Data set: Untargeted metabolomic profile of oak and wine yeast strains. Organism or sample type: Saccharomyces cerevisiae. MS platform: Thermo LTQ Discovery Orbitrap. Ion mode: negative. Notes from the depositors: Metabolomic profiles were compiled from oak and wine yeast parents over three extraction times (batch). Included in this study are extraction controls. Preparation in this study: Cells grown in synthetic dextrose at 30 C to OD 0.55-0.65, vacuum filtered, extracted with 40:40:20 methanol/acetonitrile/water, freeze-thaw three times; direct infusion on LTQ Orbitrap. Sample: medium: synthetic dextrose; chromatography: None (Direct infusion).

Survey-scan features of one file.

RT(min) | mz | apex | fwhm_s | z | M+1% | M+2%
0.25 | 145.062 | 3.1e5 | 14 | - | - | -
0.25 | 174.089 | 1.5e5 | 14 | - | - | -
0.25 | 164.023 | 1.1e5 | 5 | - | - | -
0.25 | 156.991 | 1.0e5 | 9 | - | - | -
0.25 | 164.006 | 9.6e4 | 13 | - | - | -
0.25 | 158.970 | 8.2e4 | 12 | - | - | -
0.25 | 164.056 | 7.7e4 | 16 | - | - | -
0.25 | 184.002 | 7.5e4 | 9 | - | - | -
0.25 | 72.895 | 7.1e4 | 5 | - | - | -
0.25 | 354.152 | 6.8e4 | 6 | - | - | -
0.25 | 224.957 | 3.2e4 | 3 | - | - | -
0.26 | 655.641 | 3.8e5 | 3 | - | - | -
0.26 | 655.764 | 3.0e5 | 3 | - | - | -
0.26 | 168.991 | 1.2e5 | 7 | - | - | -
0.26 | 325.125 | 1.2e5 | 5 | - | - | -
0.26 | 397.075 | 6.2e4 | 8 | - | - | -
0.26 | 244.893 | 5.8e4 | 10 | - | - | -
0.26 | 163.962 | 5.6e4 | 7 | - | - | -
0.26 | 326.109 | 5.2e4 | 5 | - | - | -
0.26 | 270.849 | 5.1e4 | 8 | - | - | -
0.26 | 163.910 | 5.0e4 | 8 | - | - | -
0.26 | 163.885 | 4.8e4 | 5 | - | - | -
0.26 | 334.925 | 3.0e4 | 5 | - | - | -
0.26 | 72.879 | 6.1e4 | 9 | - | - | -
0.26 | 83.014 | 4.5e4 | 20 | - | - | -
0.27 | 655.812 | 5.1e5 | 2 | - | - | -
0.27 | 655.903 | 2.6e5 | 5 | - | - | -
0.27 | 163.966 | 1.1e5 | 6 | - | - | -
0.27 | 655.436 | 7.2e4 | 8 | - | - | -
0.27 | 163.958 | 6.5e4 | 13 | - | - | -
0.27 | 72.849 | 5.4e4 | 7 | - | - | -
0.27 | 72.882 | 5.0e4 | 4 | - | - | -
0.27 | 72.866 | 4.6e4 | 5 | - | - | -
0.27 | 486.138 | 4.4e4 | 2 | - | - | -
0.27 | 115.040 | 4.1e4 | 5 | - | - | -
0.27 | 337.205 | 2.9e4 | 7 | - | - | -
0.27 | 357.165 | 2.8e4 | 2 | - | - | -
0.28 | 655.801 | 2.7e5 | 7 | - | - | -
0.28 | 163.981 | 9.3e4 | 8 | - | - | -
0.28 | 72.893 | 6.6e4 | 8 | - | - | -
0.28 | 785.963 | 5.3e4 | 10 | - | - | -
0.29 | 326.580 | 2.0e5 | 10 | - | - | -
0.29 | 656.324 | 1.8e5 | 2 | - | - | -
0.29 | 164.010 | 1.3e5 | 4 | - | - | -
0.29 | 164.069 | 8.0e4 | 1 | - | - | -
0.29 | 163.940 | 6.2e4 | 2 | - | - | -
0.29 | 232.929 | 5.0e4 | 4 | - | - | -
0.29 | 321.164 | 3.1e4 | 3 | - | - | -
0.29 | 81.646 | 2.5e4 | 10 | - | - | -
0.30 | 367.105 | 3.7e5 | 9 | 1 | 12 | -
0.30 | 72.860 | 4.3e4 | 6 | - | - | -
0.30 | 326.586 | 2.1e5 | 12 | - | - | -
0.30 | 655.425 | 1.5e5 | 4 | - | - | -
0.30 | 72.856 | 6.6e4 | 2 | - | - | -
0.30 | 163.900 | 6.1e4 | 5 | - | - | -
0.30 | 72.854 | 4.3e4 | 7 | - | - | -
0.30 | 72.846 | 3.6e4 | 7 | - | - | -
0.31 | 655.854 | 4.0e5 | 4 | - | - | -
0.31 | 655.739 | 2.2e5 | 4 | - | - | -
0.31 | 655.331 | 1.0e5 | 5 | - | - | -
0.31 | 163.975 | 9.1e4 | 3 | - | - | -
0.31 | 366.109 | 8.1e4 | 8 | - | - | -
0.31 | 163.930 | 6.9e4 | 3 | - | - | -
0.31 | 163.905 | 5.1e4 | 7 | - | - | -
0.31 | 163.895 | 4.4e4 | 10 | - | - | -
0.31 | 163.853 | 3.5e4 | 4 | - | - | -
0.31 | 72.843 | 3.4e4 | 9 | - | - | -
0.32 | 655.881 | 3.8e5 | 5 | - | - | -
0.32 | 72.861 | 7.7e4 | 3 | - | - | -
0.32 | 163.938 | 7.6e4 | 2 | - | - | -
0.32 | 247.063 | 4.1e4 | 4 | - | - | -
0.32 | 163.889 | 3.8e4 | 3 | - | - | -
0.33 | 164.018 | 8.8e4 | 9 | - | - | -
0.33 | 72.889 | 8.7e4 | 6 | - | - | -
0.33 | 163.948 | 8.3e4 | 9 | - | - | -
0.33 | 326.561 | 5.5e4 | 4 | - | - | -
0.33 | 115.077 | 3.6e4 | 4 | - | - | -
0.34 | 655.567 | 1.5e5 | 6 | - | - | -
0.34 | 72.914 | 6.1e4 | 2 | - | - | -
0.34 | 261.002 | 4.8e4 | 3 | - | - | -
0.34 | 486.183 | 4.4e4 | 7 | - | - | -
0.34 | 236.861 | 2.9e5 | 11 | - | - | -
0.34 | 157.064 | 1.9e5 | 14 | - | - | -
0.34 | 656.407 | 1.7e5 | 3 | - | - | -
0.34 | 159.007 | 1.7e5 | 11 | - | - | -
0.34 | 115.017 | 1.5e5 | 12 | - | - | -
0.34 | 655.532 | 1.3e5 | 4 | - | - | -
0.34 | 116.960 | 9.2e4 | 8 | - | - | -
0.34 | 164.041 | 8.5e4 | 5 | - | - | -
0.34 | 154.916 | 7.5e4 | 9 | - | - | -
0.34 | 173.104 | 7.3e4 | 11 | - | - | -
0.34 | 164.058 | 7.0e4 | 3 | - | - | -
0.34 | 272.838 | 6.6e4 | 7 | - | - | -
0.34 | 190.882 | 6.5e4 | 5 | - | - | -
0.34 | 272.828 | 6.4e4 | 10 | - | - | -
0.34 | 232.929 | 4.6e4 | 3 | - | - | -
0.34 | 190.892 | 3.6e4 | 9 | - | - | -
0.34 | 72.833 | 2.4e4 | 7 | - | - | -
0.34 | 163.858 | 2.4e4 | 4 | - | - | -
0.35 | 656.374 | 2.6e5 | 3 | - | - | -
0.35 | 164.072 | 9.3e4 | 2 | - | - | -
0.35 | 164.090 | 7.0e4 | 2 | - | - | -
0.35 | 164.108 | 4.9e4 | 4 | - | - | -
0.35 | 72.938 | 3.8e4 | 8 | - | - | -
0.36 | 59.050 | 1.6e5 | 6 | - | - | -
0.36 | 164.037 | 6.9e4 | 2 | - | - | -
0.36 | 72.920 | 6.4e4 | 7 | - | - | -
0.36 | 72.918 | 6.3e4 | 3 | - | - | -
0.36 | 72.908 | 6.0e4 | 12 | - | - | -
0.36 | 72.929 | 4.8e4 | 4 | - | - | -
0.36 | 72.930 | 4.7e4 | 3 | - | - | -
0.36 | 97.030 | 4.1e4 | 3 | - | - | -
0.36 | 164.122 | 2.7e4 | 3 | - | - | -
0.37 | 656.066 | 4.0e5 | 8 | - | - | -
0.37 | 656.242 | 3.6e5 | 5 | - | - | -
0.37 | 656.481 | 1.3e5 | 4 | - | - | -
0.37 | 164.068 | 7.5e4 | 3 | - | - | -
0.37 | 72.901 | 5.6e4 | 10 | - | - | -
0.37 | 164.060 | 5.5e4 | 5 | - | - | -
0.38 | 656.139 | 4.6e5 | 6 | - | - | -
0.38 | 656.231 | 3.3e5 | 3 | - | - | -
0.38 | 656.020 | 2.1e5 | 3 | 3 | 92 | -
0.38 | 326.604 | 1.7e5 | 4 | - | - | -
0.38 | 198.905 | 1.7e5 | 10 | - | - | -
0.38 | 336.817 | 1.0e5 | 6 | - | - | -
0.38 | 72.910 | 8.2e4 | 5 | - | - | -
0.38 | 238.859 | 7.8e4 | 7 | - | - | -
0.38 | 72.911 | 7.3e4 | 4 | - | - | -
0.38 | 292.827 | 5.0e4 | 6 | - | - | -
0.38 | 293.179 | 3.9e4 | 8 | - | - | -
0.38 | 700.104 | 3.7e4 | 3 | - | - | -
0.39 | 656.427 | 3.8e5 | 3 | - | - | -
0.39 | 656.554 | 1.4e5 | 5 | - | - | -
0.39 | 164.048 | 1.0e5 | 4 | - | - | -
0.39 | 72.916 | 7.3e4 | 4 | - | - | -
0.39 | 164.095 | 6.1e4 | 7 | - | - | -
0.39 | 72.923 | 5.5e4 | 10 | - | - | -
0.39 | 164.130 | 5.2e4 | 4 | - | - | -
0.39 | 72.932 | 5.0e4 | 5 | - | - | -
0.39 | 72.926 | 4.7e4 | 9 | - | - | -
0.39 | 320.843 | 3.7e4 | 8 | - | - | -
0.39 | 655.788 | 1.6e5 | 5 | - | - | -
0.39 | 72.918 | 5.8e4 | 9 | - | - | -
0.39 | 180.988 | 4.8e4 | 8 | - | - | -
0.39 | 72.939 | 3.7e4 | 5 | - | - | -
0.40 | 655.813 | 3.6e5 | 4 | - | - | -
0.40 | 656.078 | 3.6e5 | 5 | - | - | -
0.41 | 326.594 | 2.1e5 | 5 | - | - | -
0.41 | 655.468 | 1.8e5 | 3 | - | - | -
0.41 | 163.908 | 6.8e4 | 7 | - | - | -
0.42 | 655.988 | 3.1e5 | 4 | - | - | -
0.42 | 163.995 | 7.2e4 | 11 | - | - | -
0.42 | 72.866 | 6.1e4 | 13 | - | - | -
0.42 | 195.729 | 5.8e4 | 5 | - | - | -
0.42 | 655.485 | 5.6e4 | 6 | - | - | -
0.42 | 190.882 | 2.5e4 | 3 | - | - | -
0.43 | 655.887 | 3.7e5 | 2 | - | - | -
0.43 | 164.014 | 9.1e4 | 18 | - | - | -
0.43 | 72.879 | 8.8e4 | 3 | - | - | -
0.43 | 163.991 | 8.6e4 | 4 | - | - | -
0.43 | 198.987 | 2.6e4 | 3 | - | - | -
0.43 | 656.531 | 9.9e4 | 6 | - | - | -
0.43 | 160.950 | 8.1e4 | 12 | - | - | -
0.43 | 195.719 | 6.0e4 | 6 | - | - | -
0.43 | 72.932 | 4.0e4 | 3 | - | - | -
0.43 | 164.111 | 3.3e4 | 4 | - | - | -
0.43 | 115.077 | 2.8e4 | 4 | - | - | -
0.44 | 220.887 | 1.2e5 | 15 | - | - | -
0.44 | 164.049 | 6.3e4 | 5 | - | - | -
0.44 | 72.858 | 4.7e4 | 15 | - | - | -
0.45 | 655.546 | 2.9e5 | 4 | - | - | -
0.45 | 59.050 | 1.7e5 | 11 | - | - | -
0.45 | 72.820 | 3.4e4 | 4 | - | - | -
0.46 | 655.978 | 2.9e5 | 3 | - | - | -
0.46 | 196.962 | 7.1e4 | 12 | - | - | -
0.46 | 164.073 | 6.3e4 | 3 | - | - | -
0.46 | 236.056 | 4.2e4 | 19 | - | - | -
0.46 | 395.246 | 3.5e4 | 5 | - | - | -
0.46 | 164.086 | 3.2e4 | 7 | - | - | -
0.46 | 87.329 | 3.1e4 | 20 | - | - | -
0.47 | 163.891 | 6.3e4 | 5 | - | - | -
0.47 | 656.447 | 5.8e4 | 3 | - | - | -
0.47 | 164.068 | 5.3e4 | 5 | - | - | -
0.47 | 163.869 | 4.4e4 | 5 | - | - | -
0.47 | 163.919 | 1.2e5 | 6 | - | - | -
0.47 | 163.900 | 7.3e4 | 5 | - | - | -
0.47 | 72.876 | 6.6e4 | 10 | - | - | -
0.47 | 785.952 | 5.1e4 | 8 | - | - | -
0.47 | 72.842 | 4.5e4 | 6 | - | - | -
0.48 | 655.776 | 3.5e5 | 3 | - | - | -
0.48 | 656.026 | 2.4e5 | 4 | - | - | -
0.48 | 656.327 | 1.2e5 | 4 | - | - | -
0.48 | 163.957 | 6.4e4 | 10 | - | - | -
0.48 | 72.867 | 5.7e4 | 5 | - | - | -
0.48 | 72.823 | 2.7e4 | 5 | - | - | -
0.49 | 655.593 | 2.8e5 | 4 | - | - | -
0.49 | 655.758 | 2.5e5 | 5 | - | - | -
0.49 | 655.459 | 1.9e5 | 4 | - | - | -
0.49 | 163.983 | 8.4e4 | 13 | - | - | -
0.49 | 163.887 | 7.4e4 | 5 | - | - | -
0.49 | 163.895 | 6.8e4 | 3 | - | - | -
0.49 | 72.837 | 5.9e4 | 3 | - | - | -
0.49 | 72.835 | 4.8e4 | 3 | - | - | -
0.50 | 163.932 | 8.1e4 | 15 | - | - | -
0.50 | 72.840 | 4.1e4 | 7 | - | - | -
0.50 | 93.035 | 4.0e4 | 18 | - | - | -
0.51 | 163.941 | 1.0e5 | 1 | - | - | -
0.51 | 72.858 | 7.7e4 | 8 | - | - | -
0.51 | 72.829 | 3.0e4 | 4 | - | - | -
0.51 | 655.557 | 3.0e5 | 9 | - | - | -
0.51 | 656.137 | 1.8e5 | 5 | - | - | -
0.51 | 655.477 | 1.1e5 | 3 | - | - | -
0.51 | 72.846 | 5.8e4 | 7 | - | - | -
0.51 | 164.017 | 5.4e4 | 3 | - | - | -
0.51 | 115.077 | 4.4e4 | 9 | - | - | -
0.52 | 163.954 | 1.4e5 | 5 | - | - | -
0.52 | 72.873 | 7.4e4 | 7 | - | - | -
0.52 | 137.028 | 2.5e4 | 2 | - | - | -
0.53 | 656.160 | 2.5e5 | 2 | 3 | 125 | -
0.53 | 164.054 | 6.5e4 | 8 | - | - | -
0.53 | 72.917 | 6.1e4 | 2 | - | - | -
0.53 | 72.931 | 5.5e4 | 2 | - | - | -
0.54 | 656.121 | 3.6e5 | 2 | - | - | -
0.54 | 656.540 | 1.1e5 | 4 | - | - | -
0.54 | 72.915 | 5.3e4 | 6 | - | - | -
0.54 | 72.916 | 4.1e4 | 3 | - | - | -
0.54 | 164.080 | 4.0e4 | 5 | - | - | -
0.54 | 72.929 | 3.6e4 | 2 | - | - | -
0.54 | 182.931 | 3.5e4 | 13 | - | - | -
0.54 | 204.914 | 3.1e4 | 4 | - | - | -
0.54 | 195.719 | 2.9e4 | 5 | - | - | -
0.55 | 656.045 | 4.3e5 | 7 | - | - | -
0.55 | 164.033 | 8.8e4 | 6 | - | - | -
0.55 | 656.456 | 8.2e4 | 6 | - | - | -
0.55 | 164.039 | 6.7e4 | 9 | - | - | -
0.55 | 164.075 | 5.8e4 | 3 | - | - | -
0.55 | 72.919 | 3.0e4 | 2 | - | - | -
0.55 | 656.060 | 3.3e5 | 6 | - | - | -
0.55 | 164.000 | 7.4e4 | 9 | - | - | -
0.55 | 72.900 | 3.9e4 | 11 | - | - | -
0.55 | 72.921 | 3.7e4 | 2 | - | - | -
0.56 | 785.964 | 5.6e4 | 2 | - | - | -
0.56 | 81.650 | 3.5e4 | 6 | - | - | -
0.57 | 326.596 | 2.1e5 | 9 | - | - | -
0.57 | 655.233 | 9.3e4 | 8 | - | - | -
0.57 | 163.902 | 8.7e4 | 7 | - | - | -
0.57 | 163.858 | 6.7e4 | 5 | - | - | -
0.57 | 72.847 | 5.2e4 | 8 | - | - | -
0.57 | 91.040 | 3.9e4 | 18 | - | - | -
0.57 | 198.987 | 3.6e4 | 3 | - | - | -
0.58 | 163.925 | 9.0e4 | 4 | - | - | -
0.58 | 72.846 | 5.1e4 | 8 | - | - | -
0.58 | 486.182 | 4.4e4 | 2 | - | - | -
0.59 | 655.408 | 1.8e5 | 6 | - | - | -
0.59 | 655.023 | 1.2e5 | 4 | - | - | -
0.59 | 163.844 | 7.5e4 | 4 | - | - | -
0.59 | 72.818 | 4.9e4 | 4 | - | - | -
0.59 | 72.808 | 3.4e4 | 6 | - | - | -
0.59 | 137.028 | 3.0e4 | 5 | - | - | -
0.59 | 655.964 | 2.9e5 | 2 | - | - | -
0.59 | 656.261 | 1.7e5 | 3 | - | - | -
0.59 | 164.009 | 8.5e4 | 10 | - | - | -
0.59 | 72.868 | 4.7e4 | 6 | - | - | -
0.60 | 656.184 | 4.8e5 | 2 | - | - | -
0.60 | 72.892 | 8.1e4 | 7 | - | - | -
0.60 | 656.660 | 6.9e4 | 4 | - | - | -
0.60 | 785.947 | 5.2e4 | 9 | - | - | -
0.60 | 326.556 | 3.7e4 | 9 | - | - | -
0.60 | 196.439 | 2.5e4 | 3 | - | - | -
0.61 | 163.927 | 9.6e4 | 10 | - | - | -
0.61 | 72.828 | 4.6e4 | 7 | - | - | -
0.62 | 655.603 | 4.1e5 | 6 | - | - | -
0.62 | 72.859 | 8.2e4 | 3 | - | - | -
0.63 | 163.968 | 9.0e4 | 10 | - | - | -
0.63 | 97.030 | 3.0e4 | 10 | - | - | -
0.63 | 655.630 | 3.9e5 | 8 | - | - | -
0.63 | 655.573 | 3.6e5 | 3 | - | - | -
0.63 | 655.374 | 1.1e5 | 4 | - | - | -
0.63 | 163.892 | 8.3e4 | 8 | - | - | -
0.63 | 163.870 | 7.5e4 | 3 | - | - | -
0.63 | 326.573 | 5.8e4 | 2 | - | - | -
0.63 | 72.825 | 4.4e4 | 6 | - | - | -
0.63 | 78.959 | 4.1e4 | 2 | - | - | -
0.64 | 655.476 | 3.7e5 | 2 | - | - | -
0.64 | 655.437 | 2.4e5 | 4 | 3 | 150 | -
0.64 | 326.615 | 1.9e5 | 4 | - | - | -
0.64 | 655.977 | 1.2e5 | 3 | - | - | -
0.64 | 163.886 | 8.9e4 | 4 | - | - | -
0.64 | 163.867 | 6.7e4 | 8 | - | - | -
0.64 | 195.727 | 6.1e4 | 14 | - | - | -
0.64 | 163.874 | 5.5e4 | 5 | - | - | -
0.64 | 486.186 | 4.8e4 | 6 | - | - | -
0.64 | 72.837 | 4.7e4 | 5 | - | - | -
0.64 | 72.826 | 4.1e4 | 8 | - | - | -
0.64 | 72.815 | 3.6e4 | 2 | - | - | -
0.64 | 72.811 | 2.6e4 | 9 | - | - | -
0.65 | 326.609 | 2.1e5 | 2 | - | - | -
0.65 | 655.331 | 1.6e5 | 4 | - | - | -
0.65 | 163.923 | 1.3e5 | 3 | - | - | -
0.65 | 72.841 | 5.7e4 | 4 | - | - | -
0.66 | 655.911 | 2.3e5 | 3 | - | - | -
0.66 | 326.598 | 1.5e5 | 3 | - | - | -
0.66 | 655.283 | 1.4e5 | 3 | - | - | -
0.66 | 163.936 | 1.1e5 | 5 | - | - | -
0.66 | 72.836 | 6.0e4 | 16 | - | - | -
0.66 | 72.856 | 5.6e4 | 5 | - | - | -
0.66 | 163.854 | 5.0e4 | 4 | - | - | -
0.67 | 655.702 | 4.4e5 | 4 | - | - | -
0.67 | 655.670 | 4.0e5 | 6 | - | - | -
0.67 | 163.912 | 1.0e5 | 9 | - | - | -
0.67 | 163.920 | 8.1e4 | 9 | - | - | -
0.67 | 72.876 | 5.9e4 | 9 | - | - | -
0.67 | 419.492 | 3.2e4 | 3 | - | - | -
0.68 | 656.561 | 1.2e5 | 4 | - | - | -
0.69 | 655.749 | 3.6e5 | 3 | - | - | -
0.70 | 656.204 | 2.9e5 | 3 | - | - | -
0.70 | 72.890 | 6.8e4 | 4 | - | - | -
0.70 | 72.908 | 5.0e4 | 3 | - | - | -
0.70 | 72.912 | 4.2e4 | 3 | - | - | -
0.70 | 72.924 | 3.5e4 | 3 | - | - | -
0.71 | 656.058 | 3.1e5 | 3 | - | - | -
0.71 | 656.004 | 3.1e5 | 4 | 3 | 76 | -
0.71 | 164.026 | 9.4e4 | 4 | - | - | -
0.71 | 72.899 | 8.5e4 | 2 | - | - | -
0.71 | 164.033 | 6.8e4 | 3 | - | - | -
0.71 | 164.020 | 6.5e4 | 3 | - | - | -
0.71 | 72.898 | 6.4e4 | 4 | - | - | -
0.71 | 164.037 | 6.3e4 | 4 | - | - | -
0.71 | 72.902 | 6.1e4 | 4 | - | - | -
0.71 | 72.894 | 5.1e4 | 2 | - | - | -
0.71 | 72.915 | 3.9e4 | 3 | - | - | -
0.72 | 164.001 | 1.1e5 | 5 | - | - | -
0.72 | 72.905 | 6.2e4 | 3 | - | - | -
0.72 | 72.883 | 3.2e4 | 5 | - | - | -
0.72 | 164.060 | 7.5e4 | 3 | - | - | -
0.72 | 72.920 | 6.4e4 | 3 | - | - | -
0.72 | 164.073 | 5.9e4 | 3 | - | - | -
0.72 | 72.918 | 4.4e4 | 3 | - | - | -
0.72 | 72.939 | 3.0e4 | 3 | - | - | -
